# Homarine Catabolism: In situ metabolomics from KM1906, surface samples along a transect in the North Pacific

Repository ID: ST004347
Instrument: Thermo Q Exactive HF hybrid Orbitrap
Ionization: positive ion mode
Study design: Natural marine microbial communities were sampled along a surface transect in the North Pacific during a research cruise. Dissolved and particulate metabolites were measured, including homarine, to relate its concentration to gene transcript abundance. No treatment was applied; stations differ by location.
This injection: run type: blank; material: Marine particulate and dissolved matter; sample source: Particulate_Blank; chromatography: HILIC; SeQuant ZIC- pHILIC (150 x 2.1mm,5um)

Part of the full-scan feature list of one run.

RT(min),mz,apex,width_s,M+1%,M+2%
11.62,253.078,5.6e4,13,-,-
11.62,126.066,2.8e4,14,-,-
11.64,181.012,7.3e4,23,-,-
11.64,186.107,6.4e4,14,-,-
11.64,399.115,4.5e4,13,-,-
11.64,160.023,3.3e4,19,-,-
11.64,73.066,2.5e4,5,-,-
11.65,169.080,6.3e4,14,-,-
11.65,376.130,5.9e4,12,-,-
11.65,418.160,4.9e4,17,-,-
11.65,336.150,3.2e4,6,-,-
11.65,352.059,3.2e4,25,-,-
11.65,74.033,2.6e4,11,-,-
11.67,89.042,7.7e4,15,-,-
11.67,227.514,4.9e4,35,-,-
11.67,97.085,4.0e4,29,-,-
11.67,434.138,3.9e4,15,-,-
11.67,101.028,3.7e4,17,-,-
11.67,360.150,3.3e4,21,-,-
11.67,314.147,3.1e4,27,-,-
11.67,85.077,2.8e4,25,-,-
11.67,209.154,2.6e4,7,-,-
11.67,104.061,2.4e4,5,-,-
11.67,346.988,2.4e4,10,-,-
11.68,102.046,9.2e4,14,-,-
11.68,142.080,4.5e4,5,-,-
11.68,73.048,4.1e4,13,-,-
11.68,125.091,3.7e4,44,-,-
11.68,89.060,2.6e4,10,-,-
11.70,301.132,4.4e4,13,-,-
11.70,159.030,4.1e4,63,-,-
11.70,178.123,3.8e4,49,-,-
11.70,253.965,3.4e4,14,-,-
11.71,95.050,6.7e4,9,-,-
11.71,171.084,3.0e4,18,-,-
11.73,104.107,8.2e4,36,-,-
11.73,130.086,2.9e4,12,-,-
11.74,114.111,3.0e4,6,-,-
11.74,227.024,3.0e4,11,-,-
11.76,148.061,7.0e4,16,-,-
11.76,99.532,3.0e4,8,-,-
11.76,100.040,2.5e4,21,-,-
11.76,145.097,2.4e4,10,-,-
11.77,228.019,4.0e4,16,-,-
11.77,267.977,3.3e4,14,-,-
11.77,103.087,2.4e4,8,-,-
11.79,327.001,3.5e4,7,-,-
11.79,140.144,3.3e4,9,-,-
11.79,96.056,3.2e4,7,-,-
11.79,201.018,3.0e4,11,-,-
11.79,127.087,2.8e4,7,-,-
11.79,201.002,2.5e4,5,-,-
11.80,216.096,4.4e4,29,-,-
11.80,167.062,3.1e4,22,-,-
11.80,316.000,2.9e4,23,-,-
11.80,84.045,2.5e4,18,-,-
11.82,213.972,3.0e4,9,-,-
11.82,99.067,2.4e4,10,-,-
11.83,95.050,7.8e4,11,-,-
11.83,123.007,7.2e4,24,-,-
11.83,153.033,3.2e4,14,-,-
11.83,239.964,3.2e4,7,-,-
11.83,112.076,2.8e4,4,-,-
11.83,142.123,2.6e4,8,-,-
11.85,260.009,5.1e4,56,-,-
11.86,178.083,2.5e4,11,-,-
11.86,167.107,2.5e4,6,-,-
11.88,115.558,4.7e4,25,-,-
11.88,154.948,3.3e4,8,-,-
11.88,144.138,2.9e4,5,-,-
11.88,242.996,2.7e4,13,-,-
11.89,323.057,3.3e4,26,-,-
11.89,218.003,2.7e4,8,-,-
11.91,192.062,3.2e4,10,-,-
11.92,142.123,3.1e4,5,-,-
11.92,97.001,2.6e4,13,-,-
11.94,360.181,3.8e4,70,-,-
11.94,230.248,3.8e4,15,-,-
11.94,197.995,3.2e4,10,-,-
11.94,103.551,2.9e4,14,-,-
11.95,302.998,2.9e4,19,-,-
11.95,223.021,2.8e4,21,-,-
11.97,145.934,3.6e4,42,-,-
11.97,65.012,3.1e4,32,-,-
11.97,61.049,3.1e4,55,-,-
11.97,123.113,2.5e4,5,-,-
11.97,112.076,2.5e4,4,-,-
11.98,95.050,9.0e4,14,-,-
12.00,139.123,8.8e4,78,-,-
12.00,121.958,3.6e4,10,-,-
12.00,141.014,3.3e4,15,-,-
12.00,77.039,2.5e4,9,-,-
12.02,123.394,3.8e4,34,-,-
12.02,241.004,2.7e4,11,-,-
12.02,314.147,2.4e4,14,-,-
12.03,183.161,3.2e4,24,-,-
12.03,230.175,2.8e4,12,-,-
12.03,102.536,2.6e4,8,-,-
12.03,229.072,2.5e4,23,-,-
12.05,647.884,3.3e4,25,-,-
